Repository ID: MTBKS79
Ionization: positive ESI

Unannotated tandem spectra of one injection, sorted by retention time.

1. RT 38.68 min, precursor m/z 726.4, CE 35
242.9 84
279.2 201
307.7 115
318.8 113
333.2 130
334.2 145
443.0 103
469.4 111
478.2 141
523.5 118
564.5 235
567.4 205
596.6 582
609.2 123
613.5 999
614.2 560
619.5 100
627.3 737
628.1 300
685.5 167
707.9 616
708.6 94

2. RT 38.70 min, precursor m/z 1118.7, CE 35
494.4 249
671.3 505
809.6 737
827.2 219
892.4 739
956.1 999
993.5 262
1006.4 392
1008.8 175
1092.0 205
1100.7 351

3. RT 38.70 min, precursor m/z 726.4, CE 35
269.2 106
273.6 62
331.3 60
332.6 75
333.2 78
464.5 86
468.4 120
505.9 78
510.5 179
514.2 169
519.6 103
571.4 71
596.7 202
609.2 99
613.5 999
627.4 221
628.5 542
667.2 98
676.6 71
695.4 104
707.4 271
708.4 410

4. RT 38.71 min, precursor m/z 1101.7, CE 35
339.1 77
357.1 34
391.2 39
485.3 171
486.3 74
504.3 43
514.3 32
598.3 31
607.3 107
632.3 45
647.3 265
665.3 999
745.3 25
859.3 21
891.3 58
892.3 65
970.6 73
988.3 45
1043.4 190
1073.3 30
1083.5 290

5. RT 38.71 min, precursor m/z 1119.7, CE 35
429.4 199
436.5 537
522.5 388
572.1 110
577.1 666
611.6 999
819.7 338
855.5 345
918.9 599
1008.9 354
1101.0 338

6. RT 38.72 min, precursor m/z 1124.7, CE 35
863.4 22
994.5 59
995.7 73
1037.6 37
1038.6 49
1065.7 813
1066.6 999
1095.6 34
1096.8 39
1105.6 185
1106.6 245

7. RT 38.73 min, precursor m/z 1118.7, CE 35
609.4 457
617.6 419
670.4 999
729.5 839
776.4 202
821.7 918
876.9 511
892.6 450
920.5 209
1008.7 204
1047.8 227
1063.9 760
1089.6 110

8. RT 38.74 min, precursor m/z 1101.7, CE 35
339.3 53
357.2 22
391.3 22
485.2 163
486.2 55
504.3 55
514.3 27
598.3 29
607.3 108
619.4 22
632.2 33
647.3 280
665.2 999
859.3 33
875.2 28
891.3 63
892.4 56
970.4 55
988.5 45
1043.3 168
1073.5 40
1083.5 322

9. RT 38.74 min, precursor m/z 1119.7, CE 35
431.3 220
588.4 217
610.3 324
616.2 227
649.3 999
751.7 545
753.6 376
957.3 387
962.6 274
963.4 204
990.7 622
1008.7 247
1047.5 363
1050.4 190
1061.7 178
1076.8 64
1091.2 303

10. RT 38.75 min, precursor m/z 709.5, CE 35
597.5 999
691.2 44

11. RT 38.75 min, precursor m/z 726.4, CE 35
285.6 261
307.1 83
317.2 124
333.3 145
371.3 147
428.3 116
446.2 133
487.2 98
526.4 88
538.2 140
557.7 80
564.5 88
566.3 125
596.6 145
609.0 86
609.7 131
613.4 999
614.4 433
627.7 577
685.8 178
707.5 475
708.5 227

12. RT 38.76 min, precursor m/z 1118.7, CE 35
483.7 82
795.3 396
798.4 75
956.4 200
1082.8 114
1091.5 904
1100.7 999

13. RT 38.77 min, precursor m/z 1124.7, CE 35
863.6 22
994.6 59
995.7 62
1037.6 29
1038.7 33
1065.7 904
1066.6 999
1067.4 20
1095.7 30
1096.8 38
1105.7 182
1106.7 246

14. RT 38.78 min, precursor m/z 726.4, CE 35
284.3 183
288.0 109
303.3 217
317.2 111
332.7 317
334.5 152
341.2 233
371.5 147
398.3 162
463.8 106
554.3 191
587.2 175
595.4 229
609.1 307
613.5 968
615.0 193
627.6 999
628.4 358
685.4 184
689.6 144
707.7 270
708.6 149

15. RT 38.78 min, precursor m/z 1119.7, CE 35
429.2 96
430.3 135
485.3 763
654.3 630
667.4 172
722.7 229
796.0 831
828.7 999
829.6 90
833.9 94
875.8 277
877.5 225
887.9 234
893.4 286
915.5 456
920.6 122
963.0 155
995.0 307
1032.9 218
1075.7 358
1091.9 161
1102.7 872

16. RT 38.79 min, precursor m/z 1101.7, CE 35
339.3 47
372.2 23
391.3 44
485.3 252
486.3 83
504.3 68
514.3 30
536.4 25
598.2 29
607.3 98
632.2 45
637.1 26
647.3 413
665.3 999
834.3 24
891.4 108
892.4 63
970.5 57
988.3 48
1043.5 137
1073.6 32
1083.6 366

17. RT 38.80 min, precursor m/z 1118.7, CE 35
453.1 374
485.6 69
486.7 389
682.3 91
828.5 266
877.0 364
881.6 999
912.0 122
956.4 457
980.5 73
1020.8 136
1075.5 522
1091.6 335
1093.1 203

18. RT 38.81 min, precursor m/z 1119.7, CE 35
388.4 420
561.2 273
609.1 583
611.6 476
652.5 754
670.7 598
751.0 178
777.6 440
785.7 159
801.7 136
859.7 330
881.6 363
909.6 417
920.6 283
944.4 367
975.4 378
1019.6 227
1075.8 394
1076.5 261
1092.3 999
1092.9 466

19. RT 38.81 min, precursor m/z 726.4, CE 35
318.3 275
333.2 156
334.3 152
366.6 291
371.3 534
455.3 126
458.3 188
461.4 128
469.4 236
543.3 172
546.3 118
596.4 355
597.4 193
613.1 999
613.9 427
614.7 168
627.5 659
628.5 234
652.3 149
700.1 146
707.5 521
708.4 442

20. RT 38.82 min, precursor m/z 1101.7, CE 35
339.2 59
391.2 32
485.3 211
486.2 86
504.3 52
514.2 21
536.2 25
598.4 46
607.3 103
632.4 34
647.3 321
665.2 999
745.3 27
834.3 29
859.3 29
891.3 58
892.4 61
970.4 53
988.5 48
1043.6 151
1073.4 31
1083.5 266

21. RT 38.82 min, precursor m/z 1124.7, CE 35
864.6 26
994.5 35
995.5 68
1038.6 37
1065.7 454
1066.6 999
1096.7 42
1105.6 109
1106.7 252

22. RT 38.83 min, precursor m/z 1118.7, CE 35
384.0 999
396.3 296
636.1 435
644.6 130
809.5 539
971.0 594
1005.5 210
1060.7 283
1072.3 299
1100.4 73

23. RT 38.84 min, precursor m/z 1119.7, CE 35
541.6 340
621.4 316
777.1 292
828.6 715
877.0 260
957.6 172
963.1 732
988.3 717
1009.2 999
1073.2 415
1087.5 499
1091.7 794
1102.3 383

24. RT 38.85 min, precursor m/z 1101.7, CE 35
339.2 41
357.0 22
372.2 23
391.3 28
485.3 215
486.3 83
504.3 44
514.1 23
598.3 33
607.3 90
632.2 31
647.3 275
665.3 999
745.4 37
834.3 27
891.4 63
892.5 46
970.5 50
988.5 44
1043.4 225
1073.7 31
1083.6 299

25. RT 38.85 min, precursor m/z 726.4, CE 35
223.1 114
276.4 192
315.4 242
318.1 134
319.2 243
332.1 121
333.1 145
334.0 323
357.5 143
519.2 95
523.2 170
584.6 155
596.9 378
613.0 999
613.8 292
614.8 119
627.4 782
628.3 234
685.4 312
686.2 107
707.9 419
708.5 160

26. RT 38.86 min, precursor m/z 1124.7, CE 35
994.7 57
995.6 62
1037.6 26
1038.6 38
1065.6 578
1066.6 999
1096.7 39
1105.7 127
1106.7 276

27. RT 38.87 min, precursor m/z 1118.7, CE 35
462.3 333
527.1 999
988.4 943
989.8 796
1002.0 903
1030.7 524
1047.5 869

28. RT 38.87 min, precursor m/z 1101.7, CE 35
339.3 51
391.2 35
485.3 167
486.3 62
504.2 28
514.2 23
598.3 30
607.4 86
632.4 30
637.4 21
647.2 306
665.2 999
745.4 26
891.3 64
892.5 53
970.3 32
988.6 55
1043.4 193
1073.5 38
1083.6 306

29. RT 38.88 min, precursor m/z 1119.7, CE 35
610.3 999
614.4 201
667.4 188
732.6 576
777.3 453
796.9 292
859.3 619
877.5 351
911.6 925
962.5 271
1075.7 145
1076.5 300
1092.0 545

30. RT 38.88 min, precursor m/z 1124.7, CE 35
994.6 38
995.6 67
1037.7 22
1038.7 42
1065.6 494
1066.6 999
1096.7 36
1105.7 130
1106.7 251

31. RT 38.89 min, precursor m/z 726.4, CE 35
281.1 127
319.2 188
331.2 129
371.2 151
412.9 197
469.2 151
488.4 154
596.0 139
597.4 358
609.0 455
612.4 192
613.6 999
614.6 327
627.6 773
628.5 336
629.7 206
637.2 149
647.6 165
689.6 147
707.2 539
707.8 179
708.5 175

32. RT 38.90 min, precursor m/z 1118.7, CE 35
453.5 524
609.3 475
780.6 162
795.5 218
1005.9 813
1008.3 376
1075.1 999
1075.7 568

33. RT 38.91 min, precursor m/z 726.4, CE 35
255.5 120
299.1 102
319.3 121
331.2 186
413.4 187
431.1 173
463.3 75
465.0 126
553.2 73
589.7 91
592.7 71
596.4 516
599.6 98
609.5 345
613.5 537
627.2 999
628.9 318
657.9 229
671.1 73
685.6 388
707.4 224
708.9 193

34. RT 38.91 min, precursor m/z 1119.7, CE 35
438.2 398
564.1 223
600.4 778
602.5 216
781.5 999
957.3 279
963.5 727
988.6 364
1008.7 861
1021.1 413
1074.0 512
1091.9 858

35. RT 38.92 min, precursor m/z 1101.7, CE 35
339.2 50
372.1 20
391.2 30
485.2 138
486.2 84
504.1 48
514.2 21
607.3 68
619.3 26
647.3 333
665.2 999
745.2 39
833.3 23
834.3 21
859.3 26
891.3 84
892.3 35
970.5 77
988.3 29
1043.4 176
1073.5 28
1083.7 323

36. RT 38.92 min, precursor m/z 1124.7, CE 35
863.4 26
994.6 80
995.6 72
1037.7 43
1038.7 35
1065.7 999
1066.6 950
1095.7 39
1096.7 31
1105.7 231
1106.7 255

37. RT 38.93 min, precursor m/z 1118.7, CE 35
485.5 710
610.7 183
757.9 619
796.7 256
876.7 231
956.0 999
974.6 218
1087.5 956
1091.9 777

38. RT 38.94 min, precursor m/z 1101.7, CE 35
339.2 50
372.3 24
391.3 34
485.3 185
486.2 81
504.3 47
514.3 20
598.3 36
607.3 82
632.2 42
647.3 327
665.2 999
745.4 22
834.4 21
891.4 71
892.5 57
970.4 54
988.4 56
1043.4 197
1073.5 26
1083.6 346

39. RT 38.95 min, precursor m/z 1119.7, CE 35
611.3 154
622.5 999
666.1 187
718.9 380
777.4 298
804.3 590
821.2 822
949.9 121
951.5 446
959.8 580
1008.9 316
1013.5 220
1061.7 219

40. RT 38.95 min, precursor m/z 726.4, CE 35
241.5 81
315.1 177
317.2 246
319.0 142
333.4 137
371.2 186
372.6 96
412.3 163
475.5 114
489.3 81
596.3 183
609.4 236
613.4 910
614.3 177
625.5 112
626.7 85
627.5 999
655.4 108
693.6 126
703.4 108
707.5 376
708.5 498

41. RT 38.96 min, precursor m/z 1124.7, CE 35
864.6 21
994.7 29
995.6 75
1038.8 31
1065.6 444
1066.6 999
1096.7 32
1105.7 82
1106.7 243

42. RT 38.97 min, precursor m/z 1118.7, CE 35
403.2 811
565.4 347
795.5 79
821.3 616
910.8 109
992.7 411
1007.7 130
1028.7 129
1089.8 186
1091.0 999
1100.7 584

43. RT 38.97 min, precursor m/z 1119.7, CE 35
409.0 117
829.6 527
852.6 417
910.7 96
948.4 249
988.5 126
998.3 165
1008.4 182
1072.7 895
1075.5 63
1101.6 999

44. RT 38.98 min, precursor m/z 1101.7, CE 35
339.3 59
357.3 23
372.2 20
391.3 21
485.3 174
486.3 80
504.3 59
536.2 23
598.4 29
607.3 96
632.2 33
647.3 283
665.3 999
745.3 24
875.3 30
891.4 63
892.5 55
970.4 43
988.4 47
1043.4 224
1073.5 30
1083.5 280

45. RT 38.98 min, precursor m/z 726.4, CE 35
267.2 74
307.4 136
315.3 119
317.5 92
318.4 136
330.8 115
333.4 233
371.1 234
385.1 87
403.0 90
413.0 204
487.0 210
514.2 99
519.3 87
533.4 91
596.1 319
597.3 188
613.3 999
614.2 622
627.8 101
628.7 321
693.8 231

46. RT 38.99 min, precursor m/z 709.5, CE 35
561.6 34
579.4 30
596.5 83
597.5 999
611.4 94
691.4 21

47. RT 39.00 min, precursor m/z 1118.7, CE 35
609.4 164
990.8 999
1082.1 594
1090.6 365

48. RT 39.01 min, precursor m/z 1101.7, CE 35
339.3 40
485.2 176
486.3 72
504.3 31
514.3 28
536.2 44
598.4 35
607.3 95
632.5 27
647.2 299
665.2 999
712.5 20
745.3 28
859.5 22
891.3 69
892.4 56
970.5 37
988.4 45
1042.9 34
1043.5 172
1073.6 27
1083.5 255

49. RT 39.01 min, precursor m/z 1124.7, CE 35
864.5 23
994.6 55
995.7 73
1037.5 22
1038.6 41
1065.6 731
1066.6 999
1067.6 23
1095.6 26
1096.7 44
1105.7 164
1106.7 239

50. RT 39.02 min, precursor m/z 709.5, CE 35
597.4 999
611.6 20
691.2 34

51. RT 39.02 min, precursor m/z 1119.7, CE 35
361.2 320
810.8 816
833.6 929
877.5 167
880.9 740
999.2 413
1060.3 251
1083.4 999
1091.5 966
1100.7 914

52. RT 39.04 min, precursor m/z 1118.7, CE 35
514.8 733
610.5 999
648.7 754
902.8 533
955.5 336
987.4 297
1091.6 405

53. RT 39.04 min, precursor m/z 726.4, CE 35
269.3 43
296.1 75
301.6 59
317.4 51
318.4 39
329.0 32
333.2 93
347.9 47
374.5 76
469.6 84
545.1 52
596.5 194
597.9 43
609.1 142
613.4 999
614.4 124
627.5 338
628.6 118
691.1 72
703.3 53
708.0 259
708.6 50

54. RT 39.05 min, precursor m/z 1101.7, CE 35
339.3 48
391.3 36
485.3 172
486.4 79
504.2 39
607.4 78
619.4 29
632.3 33
647.2 328
665.3 999
745.3 47
891.5 76
892.6 54
970.5 49
988.4 39
1043.4 160
1073.5 26
1083.6 297

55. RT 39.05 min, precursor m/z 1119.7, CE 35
450.5 304
683.3 219
809.5 441
836.7 328
911.0 637
940.8 334
949.7 808
952.7 430
957.3 439
1006.6 704
1075.9 999
1091.8 253

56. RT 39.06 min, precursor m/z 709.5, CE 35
317.4 24
523.4 26
579.5 20
596.2 22
597.5 999
611.6 28
691.5 28

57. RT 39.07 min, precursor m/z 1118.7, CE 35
406.4 560
501.1 192
608.3 488
795.3 999
838.5 679
890.8 256
1082.3 721
1100.6 294

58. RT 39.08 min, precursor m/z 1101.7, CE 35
339.3 52
372.3 34
391.3 30
485.3 161
486.2 94
504.2 53
536.2 28
598.2 29
607.4 102
632.3 35
647.4 228
665.2 999
745.3 39
834.4 22
859.3 26
891.4 71
892.4 60
970.5 62
988.6 29
1043.5 216
1073.5 25
1083.6 295

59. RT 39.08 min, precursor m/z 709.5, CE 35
579.4 23
596.9 64
597.5 999
611.4 34

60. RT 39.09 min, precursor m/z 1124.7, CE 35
994.6 59
995.6 62
1037.6 31
1038.6 39
1065.6 703
1066.6 999
1095.7 28
1096.7 36
1105.7 169
1106.7 255
